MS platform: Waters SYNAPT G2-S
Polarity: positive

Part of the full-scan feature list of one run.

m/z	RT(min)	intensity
775.3510	0.29	6.1e4
723.8615	0.29	5.5e4
775.4951	0.29	5.4e4
760.5823	0.29	5.4e4
775.4239	0.29	5.3e4
775.2810	0.29	5.0e4
723.7957	0.29	5.0e4
834.9147	0.29	4.8e4
723.7281	0.29	4.7e4
723.6603	0.29	4.2e4
723.9277	0.29	4.1e4
835.1479	0.29	4.1e4
782.5644	0.29	3.9e4
776.9192	0.29	3.8e4
775.6377	0.29	3.7e4
777.0566	0.29	3.6e4
776.8527	0.29	3.5e4
993.6996	0.29	3.1e4
832.4858	0.29	2.8e4
832.4171	0.29	2.6e4
808.5794	0.29	2.2e4
897.2956	0.29	2.0e4
678.5567	0.29	1.9e4
786.5913	0.29	1.8e4
828.0857	0.31	8.9e4
709.9320	0.31	8.8e4
710.0751	0.31	8.5e4
827.9190	0.31	8.1e4
710.2176	0.31	7.5e4
709.7890	0.31	7.2e4
710.3609	0.31	4.6e4
308.0902	0.31	4.4e4
834.9938	0.31	4.3e4
835.0692	0.31	3.6e4
621.4419	0.31	3.3e4
709.6463	0.31	3.2e4
710.5056	0.31	3.1e4
813.8667	0.31	2.5e4
896.4455	0.31	2.1e4
952.6270	0.31	2.1e4
904.4107	0.31	1.8e4
952.4081	0.33	1.8e4
784.4391	0.38	2.8e4
98.9192	0.38	1.7e4
648.5627	0.38	1.3e4
114.8933	0.38	1.2e4
610.5641	0.38	1.1e4
636.5833	0.38	9.8e3
444.7192	0.38	9.4e3
622.5424	0.38	8.9e3
552.6057	0.38	8.9e3
960.3108	0.38	8.5e3
686.5815	0.38	8.3e3
494.6468	0.38	8.1e3
544.6168	0.38	6.8e3
656.5696	0.38	6.4e3
80.9482	0.40	1.3e5
256.8204	0.40	9.7e4
254.8236	0.40	7.5e4
196.8651	0.40	5.6e4
198.8620	0.40	5.5e4
96.9220	0.40	4.5e4
206.8939	0.40	4.1e4
430.6961	0.40	3.8e4
782.4417	0.40	3.5e4
432.6929	0.40	3.4e4
780.4444	0.40	3.2e4
372.7376	0.40	2.8e4
490.6517	0.40	2.8e4
792.4712	0.40	2.7e4
690.5488	0.40	2.7e4
208.8908	0.40	2.6e4
382.7661	0.40	2.5e4
112.8959	0.40	2.5e4
488.6546	0.40	2.5e4
606.5686	0.40	2.4e4
790.4722	0.40	2.4e4
548.6104	0.40	2.3e4
374.7346	0.40	2.3e4
500.6802	0.40	2.2e4
442.7217	0.40	2.2e4
558.6388	0.40	2.2e4
616.5971	0.40	2.1e4
556.6408	0.40	2.0e4
138.9067	0.40	2.0e4
608.5662	0.40	2.0e4
314.7793	0.40	2.0e4
434.6905	0.40	1.9e4
750.5030	0.40	1.9e4
546.6134	0.40	1.9e4
786.4364	0.40	1.9e4
492.6490	0.40	1.9e4
748.5111	0.40	1.8e4
798.4141	0.40	1.7e4
384.7633	0.40	1.7e4
266.8492	0.40	1.7e4
674.5553	0.40	1.7e4
550.6083	0.40	1.7e4
604.5719	0.40	1.6e4
982.3387	0.40	1.6e4
796.4189	0.40	1.6e4
802.4985	0.40	1.5e4
866.4222	0.40	1.5e4
664.5282	0.40	1.5e4
732.5142	0.40	1.5e4
800.4151	0.40	1.5e4
980.3393	0.40	1.5e4
370.7408	0.40	1.5e4
272.7945	0.40	1.4e4
566.6701	0.40	1.4e4
666.5252	0.40	1.4e4
922.3837	0.40	1.4e4
316.7761	0.40	1.4e4
140.9036	0.40	1.4e4
676.5532	0.40	1.4e4
312.7822	0.40	1.3e4
554.6408	0.40	1.2e4
568.6678	0.40	1.2e4
924.3818	0.40	1.2e4
708.5202	0.40	1.2e4
502.6776	0.40	1.1e4
662.5315	0.40	1.1e4
626.6255	0.40	1.1e4
694.5446	0.40	1.1e4
448.6668	0.40	1.1e4
684.5832	0.40	1.1e4
742.5419	0.40	1.1e4
376.7322	0.40	1.1e4
486.6580	0.40	1.1e4
744.5404	0.40	1.1e4
446.6696	0.40	1.0e4
994.3545	0.40	1.0e4
794.4190	0.40	1.0e4
668.5228	0.40	9.9e3
260.8145	0.40	9.3e3
682.5869	0.40	9.1e3
620.5924	0.40	9.0e3
218.9195	0.40	8.8e3
624.5393	0.40	8.7e3
390.7084	0.40	8.6e3
506.6254	0.40	8.5e3
450.7532	0.40	8.2e3
274.7916	0.40	8.0e3
232.8969	0.40	7.7e3
788.4311	0.40	7.2e3
562.5869	0.40	6.9e3
620.5459	0.40	6.9e3
224.8650	0.40	6.3e3
104.1073	0.41	7.1e4
258.8175	0.41	4.6e4
82.9451	0.41	4.1e4
216.9224	0.41	2.7e4
440.7245	0.41	2.7e4
630.5939	0.41	2.5e4
748.5026	0.41	2.3e4
808.4529	0.41	2.3e4
498.6827	0.41	2.2e4
634.5877	0.41	2.0e4
794.4671	0.41	1.9e4
614.5995	0.41	1.9e4
296.0654	0.41	1.8e4
264.8522	0.41	1.8e4
428.6989	0.41	1.7e4
618.5942	0.41	1.7e4
778.4485	0.41	1.7e4
200.8592	0.41	1.7e4
380.7688	0.41	1.7e4
156.0423	0.41	1.6e4
734.5109	0.41	1.5e4
864.4250	0.41	1.5e4
438.7266	0.41	1.4e4
560.6358	0.41	1.4e4
672.5574	0.41	1.3e4
496.6840	0.41	1.2e4
798.5056	0.41	1.1e4
624.6281	0.41	1.1e4
392.7949	0.41	1.1e4
508.7119	0.41	1.1e4
724.4870	0.41	1.0e4
270.7973	0.41	1.0e4
824.4365	0.41	1.0e4
324.8080	0.41	9.5e3
796.4636	0.41	9.3e3
736.5069	0.41	9.2e3
222.8679	0.41	9.1e3
714.5308	0.41	9.0e3
388.7115	0.41	8.9e3
564.5840	0.41	8.8e3
998.3131	0.41	8.7e3
390.7978	0.41	8.6e3
612.6009	0.41	8.6e3
504.6284	0.41	8.4e3
928.3692	0.41	8.3e3
322.8103	0.41	8.1e3
970.3459	0.41	7.8e3
786.4833	0.41	7.2e3
436.6877	0.41	7.2e3
508.6225	0.41	6.8e3
398.7386	0.41	6.8e3
562.6350	0.41	6.7e3
